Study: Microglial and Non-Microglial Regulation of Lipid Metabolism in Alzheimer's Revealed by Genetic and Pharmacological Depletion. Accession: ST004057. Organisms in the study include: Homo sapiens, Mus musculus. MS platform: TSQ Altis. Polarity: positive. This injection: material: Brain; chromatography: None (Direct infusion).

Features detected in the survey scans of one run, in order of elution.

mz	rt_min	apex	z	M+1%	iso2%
557.1	0.03	4.9e5	-	-	-
728.6	0.05	3.8e5	-	-	-
720.6	0.06	3.9e5	-	-	-
597.2	0.06	3.5e5	-	-	-
942.7	0.08	3.2e5	-	-	-
678.7	0.08	3.1e5	-	-	-
671.4	0.08	3.1e5	-	-	-
626.4	0.08	3.1e5	-	-	-
892.6	0.09	3.8e5	-	-	-
661.4	0.10	5.5e5	-	-	-
536.1	0.10	3.7e5	-	-	-
619.0	0.10	3.6e5	-	-	-
673.8	0.10	2.8e5	-	-	-
663.8	0.12	3.2e5	-	-	-
915.3	0.15	3.9e5	-	-	-
621.0	0.15	3.0e5	-	-	-
592.4	0.16	4.1e5	-	-	-
596.6	0.18	2.8e5	-	-	-
649.5	0.18	3.2e5	-	-	-
671.1	0.21	2.9e5	-	-	-
552.0	0.21	2.9e5	-	-	-
639.3	0.22	3.1e5	-	-	-
555.9	0.23	4.4e5	-	-	-
944.1	0.23	3.6e5	-	-	-
915.8	0.23	2.9e5	-	-	-
598.6	0.23	3.6e5	-	-	-
678.4	0.23	3.2e5	-	-	-
555.4	0.24	3.3e5	-	-	-
673.4	0.24	2.9e5	-	-	-
869.8	0.24	2.8e5	-	-	-
554.9	0.25	4.2e5	-	-	-
522.4	0.27	2.8e5	-	-	-
643.4	0.28	3.1e5	-	-	-
896.1	0.28	2.9e5	-	-	-
872.4	0.30	4.2e5	-	-	-
639.3	0.30	3.1e5	-	-	-
635.7	0.32	2.8e5	-	-	-
660.3	0.33	3.6e5	-	-	-
914.0	0.33	3.4e5	-	-	-
588.3	0.33	3.3e5	-	-	-
585.3	0.33	3.5e5	-	-	-
580.9	0.33	2.9e5	-	-	-
512.6	0.34	3.8e5	-	-	-
604.8	0.34	2.9e5	-	-	-
599.6	0.35	3.3e5	-	-	-
719.0	0.35	3.1e5	-	-	-
667.8	0.35	3.1e5	-	-	-
662.0	0.36	3.4e5	-	-	-
513.5	0.37	4.2e5	-	-	-
888.7	0.37	2.8e5	-	-	-
625.6	0.38	2.8e5	-	-	-
634.2	0.38	4.0e5	-	-	-
643.5	0.38	3.2e5	-	-	-
583.7	0.39	2.9e5	-	-	-
555.2	0.40	3.7e5	-	-	-
569.0	0.40	3.4e5	-	-	-
598.6	0.41	3.5e5	-	-	-
596.8	0.41	3.4e5	-	-	-
622.2	0.41	3.3e5	-	-	-
557.7	0.42	3.6e5	-	-	-
644.3	0.43	3.4e5	-	-	-
582.4	0.43	3.2e5	-	-	-
554.9	0.43	3.8e5	-	-	-
595.6	0.43	3.6e5	-	-	-
928.6	0.43	3.1e5	-	-	-
964.4	0.43	3.1e5	-	-	-
673.6	0.44	3.9e5	-	-	-
638.2	0.44	2.9e5	-	-	-
728.7	0.45	3.4e5	-	-	-
616.1	0.45	2.9e5	-	-	-
535.1	0.46	3.8e5	-	-	-
913.5	0.46	3.6e5	-	-	-
611.7	0.46	2.8e5	-	-	-
656.9	0.47	3.3e5	-	-	-
642.7	0.48	2.9e5	-	-	-
573.3	0.49	6.4e5	-	-	-
537.1	0.49	4.7e5	-	-	-
585.8	0.49	2.9e5	-	-	-
510.5	0.49	2.9e5	-	-	-
660.4	0.49	3.6e5	-	-	-
653.6	0.51	3.7e5	-	-	-
870.7	0.51	3.5e5	1	48	-
627.0	0.51	3.4e5	-	-	-
649.2	0.53	4.3e5	-	-	-
662.1	0.53	3.7e5	-	-	-
604.6	0.53	3.5e5	-	-	-
620.4	0.53	2.9e5	-	-	-
717.6	0.54	4.2e5	-	-	-
616.5	0.54	3.5e5	-	-	-
643.2	0.54	3.4e5	-	-	-
626.2	0.54	2.9e5	-	-	-
595.9	0.54	2.8e5	-	-	-
553.7	0.54	4.2e5	-	-	-
642.3	0.55	3.4e5	-	-	-
665.4	0.55	3.0e5	-	-	-
610.6	0.56	3.1e5	-	-	-
662.6	0.56	3.0e5	-	-	-
871.4	0.57	4.1e5	-	-	-
510.9	0.57	3.4e5	-	-	-
567.7	0.57	2.9e5	-	-	-
546.3	0.58	4.6e5	-	-	-
555.4	0.58	4.2e5	-	-	-
634.6	0.58	2.8e5	-	-	-
656.9	0.59	3.1e5	-	-	-
624.8	0.59	3.1e5	-	-	-
587.8	0.59	2.9e5	-	-	-
928.5	0.60	3.2e5	-	-	-
859.7	0.60	3.1e5	-	-	-
554.7	0.61	3.1e5	-	-	-
600.4	0.62	6.3e5	-	-	-
721.4	0.62	4.8e5	-	-	-
552.4	0.62	3.8e5	-	-	-
616.3	0.62	3.6e5	-	-	-
582.2	0.62	2.8e5	-	-	-
557.2	0.63	5.9e5	-	-	-
533.9	0.63	3.1e5	-	-	-
531.1	0.64	3.6e5	-	-	-
845.9	0.64	3.3e5	-	-	-
642.7	0.64	3.2e5	-	-	-
905.5	0.64	2.8e5	-	-	-
623.5	0.64	2.9e5	-	-	-
536.7	0.66	3.8e5	-	-	-
709.4	0.66	3.6e5	-	-	-
914.2	0.66	3.3e5	-	-	-
577.6	0.67	3.7e5	-	-	-
885.9	0.67	3.3e5	-	-	-
641.2	0.68	3.9e5	-	-	-
586.2	0.68	3.8e5	-	-	-
555.5	0.68	3.7e5	-	-	-
643.3	0.68	3.6e5	-	-	-
673.7	0.68	3.1e5	-	-	-
934.6	0.68	2.9e5	-	-	-
573.4	0.69	5.8e5	-	-	-
532.4	0.69	5.7e5	-	-	-
825.5	0.69	4.0e5	-	-	-
662.2	0.69	3.8e5	-	-	-
714.3	0.69	3.4e5	-	-	-
583.1	0.69	4.9e5	-	-	-
561.1	0.69	4.1e5	-	-	-
900.2	0.69	3.3e5	-	-	-
584.9	0.69	3.2e5	-	-	-
594.4	0.70	4.5e5	-	-	-
961.6	0.70	3.9e5	-	-	-
960.5	0.70	3.6e5	-	-	-
618.2	0.70	3.4e5	-	-	-
634.9	0.70	3.3e5	-	-	-
500.3	0.70	3.2e5	-	-	-
967.4	0.70	3.0e5	-	-	-
963.5	0.70	3.0e5	-	-	-
595.3	0.71	1.1e6	-	-	-
748.6	0.71	6.2e5	-	-	-
554.3	0.71	4.7e5	-	-	-
636.6	0.71	4.2e5	-	-	-
628.9	0.71	4.1e5	-	-	-
520.2	0.71	4.0e5	-	-	-
622.5	0.71	3.9e5	-	-	-
648.9	0.71	3.8e5	-	-	-
954.4	0.71	3.5e5	-	-	-
673.3	0.71	3.2e5	-	-	-
531.2	0.71	3.2e5	-	-	-
671.1	0.71	2.9e5	-	-	-
534.2	0.72	3.5e5	-	-	-
596.8	0.73	4.7e5	-	-	-
685.8	0.73	3.8e5	-	-	-
720.5	0.73	3.8e5	-	-	-
578.2	0.73	3.2e5	-	-	-
609.8	0.73	2.8e5	-	-	-
651.0	0.74	5.0e5	-	-	-
533.2	0.74	4.7e5	-	-	-
514.2	0.74	4.5e5	-	-	-
860.5	0.74	4.3e5	-	-	-
647.3	0.74	4.3e5	-	-	-
944.4	0.74	3.7e5	-	-	-
530.8	0.74	3.5e5	-	-	-
718.0	0.74	3.0e5	-	-	-
512.6	0.74	4.0e5	-	-	-
627.6	0.74	3.9e5	-	-	-
584.1	0.74	3.5e5	-	-	-
572.7	0.75	4.1e5	-	-	-
902.1	0.75	3.4e5	1	85	-
536.2	0.76	6.0e5	-	-	-
534.8	0.76	4.8e5	-	-	-
649.3	0.76	3.5e5	-	-	-
890.1	0.76	2.8e5	-	-	-
614.8	0.77	3.8e5	-	-	-
653.6	0.77	3.2e5	-	-	-
556.6	0.78	5.5e5	-	-	-
541.2	0.78	5.3e5	-	-	-
594.7	0.78	4.7e5	-	-	-
624.3	0.78	3.9e5	-	-	-
710.9	0.78	3.8e5	-	-	-
830.8	0.78	3.4e5	-	-	-
958.0	0.78	2.8e5	-	-	-
716.3	0.79	5.4e5	-	-	-
715.2	0.79	4.2e5	-	-	-
610.7	0.79	3.6e5	-	-	-
577.5	0.79	3.4e5	-	-	-
555.9	0.79	7.7e5	-	-	-
804.7	0.79	7.5e5	-	-	-
557.9	0.79	4.9e5	-	-	-
